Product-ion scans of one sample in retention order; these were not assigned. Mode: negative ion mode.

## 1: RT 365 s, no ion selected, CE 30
ProductMz, Rel. Int.
59.0, 1000
70.9, 200
72.9, 200
87.0, 160
92.9, 360
94.9, 120
97.0, 150
99.9, 312
100.9, 280
108.9, 304
112.0, 275
116.9, 240
117.0, 200
127.0, 190
141.0, 400
143.0, 200
157.0, 320
217.0, 280

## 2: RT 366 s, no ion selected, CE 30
ProductMz, Rel. Int.
59.0, 1000
70.9, 150
71.0, 150
79.0, 250
92.9, 151
94.9, 408
99.9, 150
100.9, 500
103.0, 250
108.9, 450
112.0, 850
116.9, 407
117.0, 157
127.0, 250
132.9, 150
141.0, 289
157.0, 550
217.0, 400

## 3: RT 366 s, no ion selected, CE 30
ProductMz, Rel. Int.
59.0, 1000
73.0, 130
89.0, 130
92.9, 304
94.9, 130
98.9, 130
100.9, 478
103.0, 261
108.9, 304
110.9, 174
112.0, 652
116.9, 174
127.0, 174
134.9, 227
141.0, 407
157.0, 435
175.0, 217
217.0, 652

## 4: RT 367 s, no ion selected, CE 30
ProductMz, Rel. Int.
59.0, 1000
87.0, 81
92.9, 135
94.9, 135
99.9, 135
100.9, 108
102.0, 81
108.9, 135
110.9, 157
112.0, 406
116.9, 207
118.9, 81
127.0, 135
141.0, 216
157.0, 216
162.8, 135
173.0, 108
217.0, 297

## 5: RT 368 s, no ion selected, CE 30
ProductMz, Rel. Int.
59.0, 1000
70.9, 133
92.9, 248
94.9, 161
100.9, 300
103.0, 167
108.9, 200
110.9, 167
112.0, 433
116.9, 333
117.0, 167
132.9, 133
134.9, 167
141.0, 300
157.0, 267
162.8, 167
197.0, 167
217.0, 167

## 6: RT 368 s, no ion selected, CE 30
ProductMz, Rel. Int.
59.0, 1000
73.0, 167
94.9, 167
99.9, 250
100.9, 426
108.9, 191
110.9, 417
112.0, 750
116.9, 417
117.0, 155
118.9, 167
127.0, 167
132.9, 167
141.0, 292
157.0, 424
170.8, 282
217.0, 417
228.2, 167

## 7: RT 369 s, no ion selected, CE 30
ProductMz, Rel. Int.
59.0, 1000
70.9, 147
73.0, 177
92.9, 265
94.9, 146
99.9, 177
100.9, 353
108.9, 341
110.9, 147
112.0, 382
113.0, 118
116.9, 147
119.0, 118
127.0, 147
132.9, 177
141.0, 206
157.0, 235
217.0, 281

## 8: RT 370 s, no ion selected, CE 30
ProductMz, Rel. Int.
59.0, 1000
70.9, 242
92.9, 484
94.9, 192
99.9, 194
100.9, 533
108.9, 484
110.9, 242
112.0, 920
113.0, 194
116.9, 346
127.0, 194
141.0, 629
143.0, 194
157.0, 291
160.8, 242
203.0, 194
217.0, 581

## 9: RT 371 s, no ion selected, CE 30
ProductMz, Rel. Int.
59.0, 1000
73.0, 217
92.9, 217
94.9, 348
99.9, 217
100.9, 348
103.0, 395
108.9, 348
110.9, 609
112.0, 764
116.9, 391
119.0, 174
127.0, 217
134.9, 299
141.0, 217
157.0, 235
160.8, 174
217.0, 478

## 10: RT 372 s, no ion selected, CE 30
ProductMz, Rel. Int.
59.0, 1000
68.1, 136
79.0, 136
92.9, 213
99.9, 273
100.9, 409
103.0, 136
108.9, 391
110.9, 273
112.0, 539
116.9, 455
118.9, 227
127.0, 273
130.9, 182
132.9, 273
141.0, 364
143.0, 182
157.0, 455

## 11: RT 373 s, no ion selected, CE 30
ProductMz, Rel. Int.
59.0, 1000
72.9, 127
87.0, 127
92.9, 127
94.9, 170
99.9, 213
100.9, 425
108.9, 255
110.9, 417
112.0, 680
113.0, 213
116.9, 340
141.0, 281
143.0, 255
157.0, 255
162.8, 170
198.9, 170
217.0, 298

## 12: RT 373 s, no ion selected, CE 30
ProductMz, Rel. Int.
59.0, 1000
68.0, 143
72.9, 238
92.9, 238
99.9, 190
100.9, 238
101.0, 143
108.9, 286
110.9, 143
112.0, 762
118.9, 299
130.9, 143
141.0, 351
157.0, 333
170.0, 143
192.9, 190
198.9, 468
217.0, 571

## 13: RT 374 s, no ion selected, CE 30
ProductMz, Rel. Int.
59.0, 1000
86.1, 158
92.9, 211
94.9, 158
99.9, 263
100.9, 359
108.9, 316
110.9, 263
112.0, 631
113.0, 211
113.0, 158
116.9, 368
117.0, 158
118.9, 314
119.0, 211
127.0, 165
141.0, 525
217.0, 211

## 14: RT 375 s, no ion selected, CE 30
ProductMz, Rel. Int.
59.0, 1000
68.1, 143
72.9, 143
92.9, 286
94.9, 238
99.9, 239
100.9, 238
108.9, 462
112.0, 905
113.0, 190
116.9, 476
130.9, 190
141.0, 619
157.0, 600
160.8, 238
162.8, 190
168.0, 190
217.0, 238

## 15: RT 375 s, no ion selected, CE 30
ProductMz, Rel. Int.
59.0, 1000
70.9, 118
73.0, 88
74.9, 88
87.0, 117
92.9, 118
94.9, 88
99.9, 177
100.9, 151
103.0, 177
108.9, 177
110.9, 206
112.0, 618
116.9, 280
141.0, 294
143.0, 147
162.8, 118
217.0, 177

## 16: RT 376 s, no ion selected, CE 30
ProductMz, Rel. Int.
59.0, 1000
68.0, 154
72.9, 115
73.0, 115
92.9, 346
99.9, 154
100.9, 346
101.0, 115
108.9, 192
110.9, 269
112.0, 210
116.9, 231
141.0, 192
157.0, 302
173.0, 154
197.0, 117
198.9, 154
217.0, 231

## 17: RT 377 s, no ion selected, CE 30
ProductMz, Rel. Int.
59.0, 1000
68.1, 116
70.9, 155
92.9, 272
94.9, 272
100.9, 253
101.0, 124
103.0, 194
108.9, 311
112.0, 427
116.9, 233
118.9, 155
127.0, 155
134.9, 155
141.0, 427
157.0, 272
217.0, 347
540.1, 194

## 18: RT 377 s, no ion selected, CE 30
ProductMz, Rel. Int.
59.0, 780
92.9, 98
94.9, 121
99.9, 122
100.9, 293
108.9, 129
110.9, 107
112.0, 366
113.0, 98
118.9, 153
141.0, 244
143.0, 98
157.0, 199
188.0, 98
217.0, 171
426.0, 146
540.1, 1000
541.1, 195

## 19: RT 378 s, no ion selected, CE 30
ProductMz, Rel. Int.
59.0, 156
92.9, 47
94.9, 43
100.9, 63
108.9, 55
112.0, 102
160.8, 47
198.9, 43
217.0, 48
408.0, 47
540.1, 1000
541.1, 164
542.1, 47
562.0, 47
578.0, 102

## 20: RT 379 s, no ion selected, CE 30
ProductMz, Rel. Int.
59.0, 60
112.0, 67
273.0, 45
328.0, 67
346.1, 45
408.0, 45
426.0, 48
464.0, 67
540.1, 1000
541.1, 208
542.1, 90
578.0, 108
614.0, 78

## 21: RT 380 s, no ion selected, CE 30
ProductMz, Rel. Int.
112.0, 52
273.0, 60
328.0, 96
426.0, 44
540.1, 1000
541.1, 223
542.1, 68
578.0, 132
614.0, 65

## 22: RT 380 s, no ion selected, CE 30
ProductMz, Rel. Int.
59.0, 57
273.0, 52
328.0, 82
346.1, 45
408.0, 61
426.0, 45
540.0, 1000
541.0, 170
542.1, 50
578.0, 144
616.0, 41

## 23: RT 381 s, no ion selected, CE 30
ProductMz, Rel. Int.
328.0, 64
346.1, 44
408.0, 55
464.0, 49
540.1, 1000
541.1, 218
542.1, 52
578.0, 119
614.0, 40

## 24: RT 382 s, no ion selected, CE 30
ProductMz, Rel. Int.
59.0, 63
273.0, 44
328.0, 77
346.0, 63
408.0, 69
464.0, 49
540.1, 1000
541.1, 184
542.1, 71
578.0, 148
579.0, 41
614.0, 52

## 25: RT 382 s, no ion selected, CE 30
ProductMz, Rel. Int.
59.0, 79
112.0, 47
273.0, 41
328.0, 79
346.1, 53
408.0, 44
426.0, 55
464.0, 53
540.1, 1000
541.1, 221
542.1, 64
578.0, 117

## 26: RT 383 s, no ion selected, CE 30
ProductMz, Rel. Int.
59.0, 70
328.0, 60
346.1, 56
408.0, 67
426.0, 63
464.0, 81
540.1, 1000
541.1, 204
542.1, 49
562.0, 46
578.0, 87
614.0, 42

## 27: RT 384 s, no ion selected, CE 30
ProductMz, Rel. Int.
59.0, 66
141.0, 52
157.0, 40
328.0, 56
346.1, 52
408.0, 48
426.0, 80
464.0, 57
506.0, 52
540.1, 1000
541.0, 193
542.1, 48
562.0, 44
578.0, 116

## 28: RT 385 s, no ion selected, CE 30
ProductMz, Rel. Int.
59.0, 116
112.0, 55
217.0, 55
273.0, 40
328.0, 45
346.0, 55
408.0, 49
426.0, 67
448.0, 40
540.1, 1000
541.1, 206
542.1, 44
562.1, 40
578.0, 118
579.0, 55
614.0, 55
652.0, 50

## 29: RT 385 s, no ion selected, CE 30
ProductMz, Rel. Int.
59.0, 115
92.9, 69
100.9, 62
112.0, 165
141.0, 62
157.0, 55
198.9, 43
217.0, 90
273.0, 48
328.1, 41
408.0, 48
426.0, 41
540.0, 1000
541.1, 220
542.1, 48
578.0, 158
614.0, 41

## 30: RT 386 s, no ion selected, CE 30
ProductMz, Rel. Int.
59.0, 286
87.0, 55
94.9, 44
100.9, 77
108.9, 113
110.9, 66
112.0, 157
141.0, 66
157.0, 120
162.8, 44
217.0, 44
426.0, 55
540.1, 1000
541.1, 88
542.1, 55
578.0, 132
614.0, 55
651.9, 55

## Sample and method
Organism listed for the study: Drosophila melanogaster
Acquired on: Waters Xevo QTofMS
Sample: organism: Drosophila melanogaster; genotype: wild-type; age: 7 days; straine: w1118; sex: male
Dataset: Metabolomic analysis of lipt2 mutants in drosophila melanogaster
